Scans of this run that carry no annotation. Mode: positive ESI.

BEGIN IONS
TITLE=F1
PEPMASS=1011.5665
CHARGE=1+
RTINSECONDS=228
70.0656 3
85.0650 2
95.0859 3
121.1014 2
126.0222 100
147.1169 3
157.1015 2
159.1172 6
161.1329 4
173.1329 3
175.1119 3
197.1328 2
199.1488 4
208.0637 6
209.1324 3
211.1488 2
213.1639 3
227.1435 3
241.1592 2
307.2416 3
317.2259 6
319.2415 4
335.2375 19
336.2409 5
337.2533 7
353.2484 8
355.2635 4
371.2598 2
460.2529 10
462.2679 10
478.2634 16
479.2674 3
480.2784 13
496.2736 24
497.2764 6
498.2824 2
END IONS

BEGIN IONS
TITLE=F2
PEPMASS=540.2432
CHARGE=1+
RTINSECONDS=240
70.0655 7
86.0966 4
116.0711 3
120.0811 3
138.0913 4
148.0041 100
149.0082 7
149.9996 23
196.0971 3
229.1550 3
251.1760 6
337.2527 3
338.2555 2
346.2019 6
360.2391 3
378.2496 3
395.2560 7
396.2593 16
397.2625 4
413.2672 8
414.2700 18
415.2719 4
485.2530 15
486.2512 6
503.2635 11
504.2627 6
521.2748 6
522.2755 3
END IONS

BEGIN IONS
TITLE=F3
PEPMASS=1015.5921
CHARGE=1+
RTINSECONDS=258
81.0702 3
85.0650 3
95.0858 3
107.0856 4
126.0221 44
131.0856 3
145.1013 4
147.1175 4
157.1015 3
159.1170 7
171.1169 3
185.1329 3
199.1487 9
208.0640 16
209.1328 17
210.1362 3
211.1491 5
213.1643 10
225.1637 4
227.1436 20
227.1789 8
228.1472 3
229.1582 3
241.1951 5
295.2416 3
309.2568 3
319.2423 26
320.2456 7
337.2530 50
338.2563 14
462.2679 100
463.2711 26
464.2716 10
480.2784 19
481.2816 5
498.2905 5
END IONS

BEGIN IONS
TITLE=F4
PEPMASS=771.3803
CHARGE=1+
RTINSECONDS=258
124.0758 5
180.1021 100
181.1056 7
229.1549 2
303.1703 22
304.1736 4
305.1858 4
345.1794 3
356.1347 16
END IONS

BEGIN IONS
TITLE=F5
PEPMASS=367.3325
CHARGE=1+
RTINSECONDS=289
55.0548 5
67.0548 3
69.0703 4
70.0656 3
72.0812 77
73.0650 5
79.0546 3
81.0701 14
84.0449 2
95.0858 17
98.0601 4
105.0700 5
107.0859 9
109.1014 3
121.1015 10
123.1169 3
133.1015 5
135.1169 8
145.1011 4
147.1171 3
149.1334 4
159.1171 4
163.0355 2
173.1329 4
187.1481 4
201.1645 3
225.1630 3
243.1758 4
271.9821 2
332.2960 10
345.1750 3
349.2897 12
350.3061 79
351.3085 8
363.1863 5
367.3350 100
END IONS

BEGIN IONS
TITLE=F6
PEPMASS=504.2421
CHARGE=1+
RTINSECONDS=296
81.0703 3
86.0965 5
93.0701 3
104.0525 4
107.0859 3
121.1020 3
126.0219 11
133.1018 4
145.1010 4
147.1171 3
148.0040 100
150.0586 16
159.1175 9
211.0828 3
213.1650 3
225.1644 3
257.0222 3
275.0936 3
319.2411 3
322.2615 6
337.2528 12
407.1685 4
408.5005 3
409.1828 43
410.1856 4
427.1941 31
445.2052 11
463.2149 18
486.2620 25
END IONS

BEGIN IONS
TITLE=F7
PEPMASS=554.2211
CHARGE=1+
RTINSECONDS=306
56.0499 3
59.0496 3
119.0863 3
518.2034 100
519.2065 15
536.2150 27
END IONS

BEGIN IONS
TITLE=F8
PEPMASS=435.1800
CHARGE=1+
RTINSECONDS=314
62.9822 35
125.9362 24
126.9437 5
168.9630 4
175.0714 6
261.1081 9
334.7531 5
435.1803 100
END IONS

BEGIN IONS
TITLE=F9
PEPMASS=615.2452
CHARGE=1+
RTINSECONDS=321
59.0498 3
70.0653 4
72.0810 4
86.0966 7
101.8513 3
196.1449 3
240.9536 3
299.1393 100
300.1437 13
411.1988 3
439.3152 6
462.3998 4
557.1689 4
END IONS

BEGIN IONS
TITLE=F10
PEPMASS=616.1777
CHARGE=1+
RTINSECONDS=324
56.0198 1
84.0811 2
86.0968 3
89.9795 2
120.0807 2
145.1842 2
175.8317 2
182.8231 2
299.1413 2
389.7129 2
406.6900 2
418.9902 2
439.3185 4
498.1513 10
510.0826 2
557.1658 52
558.1681 9
616.1783 100
END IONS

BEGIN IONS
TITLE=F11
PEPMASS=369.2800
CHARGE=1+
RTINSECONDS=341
55.0549 7
67.0546 6
79.0545 9
81.0702 21
85.0286 25
91.0546 9
93.0702 10
95.0855 10
105.0699 7
107.0857 23
115.0759 7
119.0861 8
121.1002 6
131.0855 6
133.1013 7
135.1172 10
145.1013 6
149.1335 6
159.1173 21
161.1323 6
183.1161 8
185.1326 6
199.1490 26
209.1331 11
212.0331 6
213.1640 24
227.1437 7
241.1950 6
319.2430 11
337.2551 10
353.2647 6
355.4044 5
369.2819 100
END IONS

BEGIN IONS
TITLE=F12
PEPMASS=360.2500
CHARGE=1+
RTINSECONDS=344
61.9346 5
67.0546 7
69.0701 6
79.0545 6
81.0703 8
93.0703 10
95.0857 6
107.0856 7
121.1015 8
135.1167 6
208.7872 7
301.1475 8
319.1579 9
360.2519 100
END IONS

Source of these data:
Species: Mus musculus
Acquired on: Q Exactive
This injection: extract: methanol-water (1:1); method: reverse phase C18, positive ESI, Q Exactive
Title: ABX 3D Mouse Plates 1-16
Repository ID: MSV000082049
